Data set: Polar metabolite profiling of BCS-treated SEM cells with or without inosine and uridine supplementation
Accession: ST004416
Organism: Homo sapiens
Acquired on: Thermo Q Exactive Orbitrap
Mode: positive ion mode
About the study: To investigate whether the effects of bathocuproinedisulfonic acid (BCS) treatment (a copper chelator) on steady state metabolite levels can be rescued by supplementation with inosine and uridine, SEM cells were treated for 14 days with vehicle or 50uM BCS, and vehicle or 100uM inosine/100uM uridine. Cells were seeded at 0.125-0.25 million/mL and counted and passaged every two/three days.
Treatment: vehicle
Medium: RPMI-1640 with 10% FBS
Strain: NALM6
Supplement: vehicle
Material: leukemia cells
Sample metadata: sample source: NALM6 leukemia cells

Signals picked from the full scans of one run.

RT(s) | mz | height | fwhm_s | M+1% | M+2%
531 | 140.011 | 2.3e5 | 17 | - | -
531 | 532.385 | 2.2e5 | 43 | - | -
531 | 358.367 | 1.2e5 | 23 | - | -
531 | 433.330 | 1.1e5 | 8 | - | -
531 | 280.162 | 1.1e5 | 21 | - | -
532 | 195.003 | 4.9e5 | 13 | - | -
532 | 298.039 | 3.5e5 | 28 | - | -
532 | 178.071 | 3.0e5 | 62 | - | -
532 | 263.002 | 2.0e5 | 26 | - | -
532 | 304.065 | 1.3e5 | 7 | - | -
532 | 415.028 | 1.2e5 | 9 | - | -
532 | 264.054 | 1.1e5 | 21 | - | -
533 | 584.145 | 7.3e5 | 15 | 24 | -
533 | 336.139 | 3.3e5 | 14 | - | -
533 | 270.102 | 2.5e5 | 186 | - | -
533 | 399.012 | 2.2e5 | 12 | - | -
533 | 321.079 | 1.9e5 | 17 | - | -
533 | 570.129 | 1.8e5 | 12 | - | -
533 | 176.055 | 1.7e5 | 43 | - | -
533 | 261.071 | 1.5e5 | 13 | - | -
533 | 347.072 | 1.5e5 | 18 | - | -
533 | 156.102 | 1.2e5 | 13 | - | -
533 | 512.124 | 1.1e5 | 18 | - | -
534 | 421.335 | 6.3e5 | 202 | - | -
534 | 394.078 | 4.8e5 | 21 | - | -
534 | 321.045 | 3.1e5 | 12 | - | -
534 | 190.071 | 1.9e5 | 56 | - | -
534 | 384.042 | 1.8e5 | 9 | - | -
534 | 164.067 | 1.8e5 | 36 | - | -
534 | 196.060 | 1.8e5 | 18 | - | -
534 | 569.146 | 1.7e5 | 15 | - | -
534 | 464.092 | 1.6e5 | 13 | - | -
534 | 221.003 | 1.6e5 | 10 | - | -
534 | 393.082 | 1.4e5 | 17 | - | -
534 | 127.025 | 1.1e5 | 10 | - | -
534 | 575.140 | 9.3e4 | 8 | - | -
534 | 84.508 | 8.4e4 | 16 | - | -
536 | 104.071 | 7.6e5 | 82 | - | -
536 | 454.119 | 6.6e5 | 25 | 25 | -
536 | 261.060 | 5.4e5 | 57 | - | -
